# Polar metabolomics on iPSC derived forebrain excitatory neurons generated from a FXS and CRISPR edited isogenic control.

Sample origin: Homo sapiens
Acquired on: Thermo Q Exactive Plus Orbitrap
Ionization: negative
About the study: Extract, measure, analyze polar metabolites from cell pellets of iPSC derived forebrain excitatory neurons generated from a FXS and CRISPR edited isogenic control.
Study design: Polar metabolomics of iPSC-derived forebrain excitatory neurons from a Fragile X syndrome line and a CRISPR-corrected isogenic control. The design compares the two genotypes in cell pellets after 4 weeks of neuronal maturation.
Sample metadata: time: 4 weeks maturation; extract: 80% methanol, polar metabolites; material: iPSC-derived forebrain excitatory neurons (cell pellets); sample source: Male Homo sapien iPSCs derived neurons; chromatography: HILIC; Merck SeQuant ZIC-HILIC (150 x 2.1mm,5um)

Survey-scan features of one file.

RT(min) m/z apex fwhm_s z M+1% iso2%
9.00 131.035 8.5e5 7 - - -
9.00 121.051 5.8e5 4 - - -
9.00 130.040 5.2e5 6 - - -
9.00 91.029 5.1e5 19 1 5 -
9.00 122.035 4.6e5 6 - - -
9.00 105.045 3.5e5 14 - - -
9.00 189.078 2.8e5 6 - - -
9.02 182.058 1.3e6 16 1 6 -
9.02 244.059 6.6e5 15 1 9 -
9.02 160.060 2.5e5 14 - - -
9.05 96.968 1.8e6 19 - - -
9.05 130.086 1.1e6 9 - - -
9.05 78.958 1.0e6 14 - - -
9.05 116.070 9.0e5 78 - - -
9.07 132.029 1.7e7 13 1 5 -
9.07 109.039 6.1e5 6 - - -
9.07 89.023 4.6e5 22 - - -
9.07 287.050 3.4e5 9 1 9 3
9.21 109.039 9.2e5 13 - - -
9.21 294.083 5.6e5 12 - - -
9.21 80.964 3.5e5 30 - - -
9.24 154.061 2.0e6 17 1 7 -
9.24 132.056 9.4e5 36 - - -
9.24 131.035 6.0e5 13 1 5 -
9.24 118.040 5.0e5 65 - - -
9.24 121.051 4.3e5 19 - - -
9.26 147.029 1.6e6 13 1 6 2
9.26 130.040 3.5e5 13 1 8 9
9.29 117.018 5.4e5 15 1 5 -
9.29 129.018 4.8e5 15 1 6 -
9.29 81.044 2.9e5 13 - - -
9.31 606.075 3.3e5 12 1 21 7
9.36 166.053 4.1e5 42 - - -
9.38 76.969 5.3e5 51 - - -
9.43 172.957 4.1e5 19 - - -
9.43 90.970 2.9e5 75 - - -
9.46 91.029 3.5e5 9 - - -
9.48 109.039 7.6e5 15 - - -
9.51 113.023 6.7e5 7 - - -
9.53 93.033 4.0e5 7 - - -
9.53 409.060 2.5e5 6 1 13 3
9.55 78.958 1.4e6 6 - - -
9.55 133.013 2.8e5 10 - - -
9.58 303.013 2.4e5 7 1 4 -
9.60 89.023 5.6e5 16 - - -
9.63 193.035 1.8e7 15 1 7 1
9.63 113.023 1.3e6 16 1 6 3
9.63 109.039 1.0e6 9 - - -
9.63 103.002 5.4e5 16 - - -
9.63 175.024 5.4e5 20 1 8 -
9.63 134.035 4.0e5 48 - - -
9.63 387.078 3.8e5 7 1 14 -
9.63 101.023 3.6e5 26 - - -
9.63 85.028 2.8e5 28 - - -
9.63 281.031 2.4e5 7 1 5 -
9.63 167.996 2.3e5 13 - - -
9.63 394.068 2.8e5 7 - - -
9.65 140.011 5.7e6 13 1 2 1
9.65 96.968 3.6e6 4 - - -
9.65 395.064 1.2e6 6 1 13 3
9.65 130.086 1.1e6 32 - - -
9.65 128.034 3.7e5 7 - - -
9.68 291.013 4.3e5 13 1 6 -
9.68 80.964 3.3e5 52 - - -
9.68 237.988 4.3e5 13 1 1 -
9.70 78.958 9.0e6 9 - - -
9.70 148.051 5.1e5 26 1 8 -
9.70 333.059 4.2e5 12 1 11 4
9.72 115.002 3.6e5 7 - - -
9.77 176.935 1.1e7 7 - - -
9.77 259.022 3.1e5 12 - - -
9.80 96.968 3.3e7 7 1 0 -
9.80 78.958 1.9e7 9 - - -
9.80 210.007 9.1e5 15 1 9 5
9.82 194.946 1.4e7 25 - - -
9.82 292.924 1.4e6 31 - - -
9.82 158.924 1.1e6 17 - - -
9.82 115.002 8.4e5 10 - - -
9.82 89.023 5.5e5 12 - - -
9.82 90.008 3.1e5 9 - - -
9.82 390.901 2.9e5 22 - - -
9.84 96.968 3.4e7 12 - - -
9.84 133.013 6.0e6 13 1 5 1
9.84 135.944 3.6e5 32 - - -
9.84 98.973 3.4e5 22 - - -
9.84 196.950 2.3e5 25 - - -
9.87 106.040 4.0e6 36 - - -
9.87 107.035 2.5e6 7 - - -
9.87 114.055 1.9e6 93 - - -
9.87 414.846 1.3e6 19 1 5 -
9.87 132.056 9.8e5 4 - - -
9.87 128.034 5.9e5 38 - - -
9.87 161.044 3.7e5 16 - - -
9.89 179.055 4.2e6 16 1 7 1
9.92 512.823 4.8e5 22 - - -
9.97 78.958 1.3e7 16 - - -
9.97 132.056 7.6e5 6 - - -
9.99 96.968 2.4e7 10 - - -
9.99 130.086 1.0e6 13 - - -
9.99 314.906 4.9e5 63 - - -
9.99 334.880 4.8e5 38 - - -
10.06 106.040 3.8e6 28 - - -
10.09 421.066 3.4e5 13 - - -
10.11 216.928 4.7e5 77 - - -
10.11 152.985 3.8e5 13 - - -
10.11 170.996 2.6e5 82 - - -
10.11 135.029 2.4e5 16 - - -
10.14 96.968 1.5e7 17 - - -
10.14 109.039 9.7e5 4 - - -
10.14 93.033 4.6e5 36 - - -
10.14 565.048 7.3e5 12 1 18 5
10.16 132.056 1.1e6 13 - - -
10.18 196.894 4.4e5 50 - - -
10.18 96.959 4.2e5 23 - - -
10.21 130.086 9.6e5 7 - - -
10.21 89.023 4.3e5 7 - - -
10.23 78.958 5.9e6 10 - - -
10.23 236.903 2.5e5 59 - - -
10.24 364.082 3.0e5 11 - - -
10.26 254.913 4.2e5 57 - - -
10.33 109.039 8.3e5 13 - - -
10.38 78.958 4.3e6 26 - - -
10.38 134.046 3.3e5 70 1 7 -
10.40 130.086 9.0e5 7 - - -
10.40 116.070 7.2e5 218 - - -
10.43 96.968 7.1e6 15 - - -
10.43 303.084 9.5e6 12 1 12 2
10.43 285.073 3.6e6 12 1 12 -
10.43 401.061 2.1e6 12 1 13 -
10.48 421.066 4.5e5 15 - - -
10.52 80.964 3.0e5 4 - - -
10.55 106.040 4.8e6 12 - - -
10.55 107.035 3.1e6 7 1 4 -
10.55 145.051 1.2e6 7 1 7 3
10.55 114.055 1.1e6 75 - - -
10.55 109.039 1.1e6 20 - - -
10.55 131.035 1.0e6 6 1 5 16
10.55 118.040 6.5e5 10 1 8 -
10.55 91.029 6.2e5 20 - - -
10.55 157.051 6.2e5 6 - - -
10.55 83.024 6.2e5 19 - - -
10.55 121.051 6.1e5 20 - - -
10.55 122.035 5.7e5 7 - - -
10.55 130.040 5.7e5 6 - - -
10.55 171.067 5.3e5 6 - - -
10.55 134.035 5.2e5 7 - - -
10.55 133.051 5.2e5 6 - - -
10.55 120.056 5.1e5 6 - - -
10.55 163.062 4.6e5 7 - - -
10.55 90.008 4.6e5 7 - - -
10.55 159.067 4.5e5 12 - - -
10.55 136.051 4.3e5 20 - - -
10.55 105.045 4.1e5 7 - - -
10.55 92.024 3.9e5 23 - - -
10.55 186.078 3.7e5 6 - - -
10.55 175.062 3.4e5 7 - - -
10.55 147.067 3.3e5 7 - - -
10.55 189.077 2.9e5 6 - - -
10.55 172.062 2.8e5 6 - - -
10.55 162.066 2.8e5 19 - - -
10.55 93.008 2.5e5 7 - - -
10.55 108.019 2.4e5 20 - - -
10.57 176.935 1.3e6 18 - - -
10.57 130.086 8.9e5 22 - - -
10.57 128.932 2.6e5 154 - - -
10.60 89.023 4.7e5 22 - - -
10.60 289.068 2.5e5 9 1 14 2
10.69 96.968 5.6e6 19 - - -
10.69 168.980 1.4e6 10 1 3 5
10.69 83.024 5.5e5 18 - - -
10.69 91.029 4.3e5 9 - - -
10.77 107.035 1.5e6 6 - - -
10.79 254.991 2.9e6 16 1 8 2
10.84 88.987 3.4e5 7 - - -
10.87 96.959 1.7e6 16 - - -
10.87 109.039 9.3e5 18 - - -
10.87 91.029 4.8e5 12 - - -
10.89 130.086 7.8e5 19 - - -
10.89 80.964 2.8e5 10 - - -
10.91 88.987 3.3e5 7 - - -
10.94 611.145 7.5e5 10 1 26 10
11.04 96.959 1.6e7 10 1 0 -
11.04 194.936 5.5e5 22 - - -
11.08 98.955 7.3e5 13 - - -
11.08 80.964 2.9e5 6 - - -
11.08 196.923 2.7e5 10 - - -
11.11 194.927 3.1e6 10 - - -
11.11 138.970 1.4e6 15 1 3 5
11.11 174.937 5.7e5 16 - - -
11.11 216.909 5.3e5 12 - - -
11.13 216.919 2.5e5 18 - - -
11.16 96.959 1.2e7 6 - - -
11.16 83.024 5.6e5 22 - - -
11.18 78.958 1.6e6 4 - - -
11.21 93.033 4.4e5 4 - - -
11.26 96.968 2.9e6 81 - - -
11.30 191.019 6.5e5 41 1 8 -
11.30 91.029 2.5e5 6 - - -
11.33 176.935 3.3e5 42 - - -
11.35 194.946 5.4e5 39 - - -
11.40 93.033 4.1e5 7 - - -
11.40 80.964 2.9e5 6 - - -
11.45 130.086 7.6e5 18 - - -
11.45 174.946 2.3e5 81 - - -
11.48 91.029 5.7e5 6 - - -
11.48 89.023 4.8e5 131 - - -
11.48 80.964 2.9e5 4 - - -
11.50 106.040 4.2e6 7 - - -
11.50 107.035 2.4e6 15 - - -
11.50 109.039 1.3e6 15 - - -
11.50 83.024 7.8e5 16 - - -
11.50 131.035 7.5e5 20 1 7 -
11.50 122.035 5.5e5 17 - - -
11.50 121.051 5.4e5 22 - - -
11.50 136.051 4.5e5 22 - - -
11.50 92.024 4.4e5 17 - - -
11.50 105.045 3.4e5 23 - - -
11.57 80.964 2.7e5 9 - - -
11.60 93.033 4.0e5 7 - - -
11.64 106.040 3.9e6 38 - - -
11.72 78.958 1.2e6 39 - - -
11.74 93.033 4.0e5 7 - - -
11.84 91.029 4.4e5 13 - - -
11.86 107.035 2.2e6 19 - - -
11.86 134.035 3.8e5 7 - - -
11.91 83.024 4.2e5 10 - - -
11.94 130.086 7.3e5 32 - - -
12.01 93.033 4.0e5 15 - - -
12.03 134.035 3.0e5 6 - - -
12.08 122.035 4.3e5 23 - - -
12.08 91.029 4.3e5 12 - - -
12.10 121.051 4.8e5 12 1 6 -
12.10 80.964 2.8e5 17 - - -
12.15 91.029 3.9e5 6 - - -
12.18 130.086 7.5e5 9 - - -
12.23 106.040 3.1e6 9 - - -
12.23 93.033 4.2e5 15 - - -
12.37 128.932 2.4e5 97 - - -
12.39 109.039 1.3e6 6 - - -
12.39 78.958 9.7e5 25 - - -
12.39 83.024 9.4e5 6 - - -
12.39 91.029 6.2e5 7 - - -
12.39 134.035 5.5e5 22 - - -
12.39 92.024 4.6e5 7 - - -
12.39 93.033 4.1e5 9 - - -
12.39 134.046 3.0e5 76 - - -
12.47 130.086 6.9e5 20 - - -
12.49 114.055 1.0e6 68 - - -
12.56 91.029 4.2e5 4 1 5 -
12.66 91.029 4.9e5 10 - - -
12.71 302.052 2.2e6 11 1 12 2
12.71 240.051 5.8e5 11 1 12 -
12.71 93.033 4.2e5 9 - - -
12.71 320.062 3.6e6 11 1 12 2
12.73 209.009 4.3e5 13 1 12 -
12.73 165.018 2.6e5 15 - - -
12.81 145.097 6.0e5 29 - - -
12.83 83.024 1.5e6 6 - - -
12.83 91.029 8.9e5 10 - - -
12.83 82.028 6.3e5 7 - - -
12.93 134.046 2.8e5 13 - - -
12.95 130.086 7.1e5 41 - - -
12.98 107.035 3.9e6 33 - - -
12.98 78.958 8.1e5 22 - - -
12.98 93.033 4.6e5 20 - - -
13.00 83.024 1.2e6 16 - - -
13.00 148.051 9.1e5 46 - - -
13.00 91.029 7.6e5 19 - - -
13.05 134.035 7.9e5 38 - - -
13.15 78.958 7.1e5 19 - - -
13.22 93.033 4.3e5 6 - - -
13.22 94.003 2.3e5 32 - - -
13.24 134.046 3.1e5 41 - - -
13.27 173.104 1.2e6 22 1 7 -
13.27 131.081 2.8e5 22 - - -
13.31 93.033 4.5e5 6 - - -
13.48 78.958 6.7e5 19 - - -
13.48 91.029 6.7e5 13 1 5 -
13.48 93.033 4.3e5 12 1 8 -
13.60 106.040 6.9e6 23 - - -
13.60 107.035 3.9e6 48 - - -
13.60 83.024 1.3e6 6 - - -
13.60 131.035 1.3e6 61 - - -
13.60 122.035 1.0e6 54 - - -
13.60 148.051 9.5e5 9 1 8 -
13.60 91.029 9.4e5 6 - - -
13.60 121.051 8.7e5 54 - - -
13.60 136.051 8.4e5 6 - - -
13.60 134.035 7.8e5 17 - - -
13.60 120.056 6.4e5 70 1 7 -
13.60 82.028 5.6e5 22 - - -
13.60 108.019 5.4e5 6 - - -
13.60 150.066 4.9e5 61 - - -
13.60 89.023 4.7e5 113 - - -
13.60 81.044 4.6e5 55 - - -
13.60 93.008 4.2e5 6 - - -
13.60 82.040 3.7e5 28 - - -
13.60 117.019 2.5e5 6 - - -
13.65 93.033 4.5e5 15 - - -
13.73 83.024 7.6e5 9 - - -
13.73 91.029 6.6e5 10 - - -
13.73 134.046 3.0e5 9 - - -
13.75 78.958 6.1e5 6 - - -
13.85 83.024 6.4e5 6 - - -
13.85 93.033 4.7e5 41 - - -
13.87 78.958 6.1e5 7 - - -
13.90 134.046 3.1e5 13 - - -
13.99 83.024 7.5e5 10 - - -
13.99 78.958 5.5e5 19 - - -
14.02 122.035 7.6e5 29 1 7 -
14.02 134.035 6.9e5 51 1 6 4
14.02 121.051 6.1e5 49 1 6 -
14.02 150.066 3.5e5 29 - - -
14.04 130.086 6.8e5 38 - - -
14.11 83.024 8.9e5 7 - - -
14.16 91.029 6.6e5 19 - - -
14.19 134.046 3.2e5 10 - - -
14.21 117.927 3.8e5 65 - - -
14.31 83.024 7.6e5 9 - - -
14.31 78.958 5.1e5 15 - - -
14.33 91.029 6.8e5 16 - - -
14.33 134.046 3.3e5 16 - - -
14.40 83.024 6.3e5 9 - - -
14.45 76.969 3.5e5 196 - - -
14.52 93.033 4.0e5 6 - - -
14.52 134.046 3.5e5 32 - - -
14.57 78.958 4.8e5 28 - - -
14.62 93.033 4.0e5 6 - - -
14.67 83.024 9.7e5 13 - - -
14.67 91.029 7.6e5 19 1 6 -
14.67 130.086 6.3e5 19 - - -
14.67 121.051 6.2e5 7 - - -
14.67 116.071 4.2e5 54 - - -
14.67 81.044 3.3e5 87 - - -
14.89 134.035 6.6e5 26 - - -
14.91 91.029 7.0e5 29 - - -
14.91 130.040 7.0e5 55 1 7 -
14.98 78.958 4.3e5 6 - - -
15.01 83.024 8.2e5 22 - - -
15.06 130.086 5.6e5 35 - - -
15.08 134.046 3.4e5 20 - - -
15.28 116.071 3.5e5 57 - - -
15.30 78.958 4.1e5 46 - - -
15.35 117.020 2.7e5 9 - - -
15.37 83.024 1.1e6 25 - - -
15.37 91.029 8.2e5 9 - - -
15.37 134.035 8.2e5 20 1 6 -
15.37 121.051 7.1e5 46 1 5 -
15.37 82.028 5.4e5 78 - - -
15.37 81.044 3.7e5 25 - - -
15.59 83.024 9.8e5 7 1 4 -
15.61 96.968 5.8e5 51 - - -
15.64 89.023 4.6e5 51 - - -
15.71 134.046 3.2e5 9 - - -
15.73 83.024 1.0e6 12 - - -
15.76 91.029 7.7e5 22 - - -
15.76 121.051 6.3e5 32 1 7 -
15.78 93.033 4.3e5 19 - - -
15.83 134.046 3.0e5 6 - - -
15.90 93.033 4.1e5 13 - - -
16.05 130.086 5.6e5 35 - - -
16.10 78.958 3.5e5 23 - - -
16.12 116.070 3.4e5 12 - - -
16.15 134.046 3.4e5 23 - - -
16.24 83.024 1.0e6 20 - - -
16.24 91.029 7.6e5 30 - - -
16.24 82.028 4.7e5 17 - - -
16.39 134.035 5.8e5 7 - - -
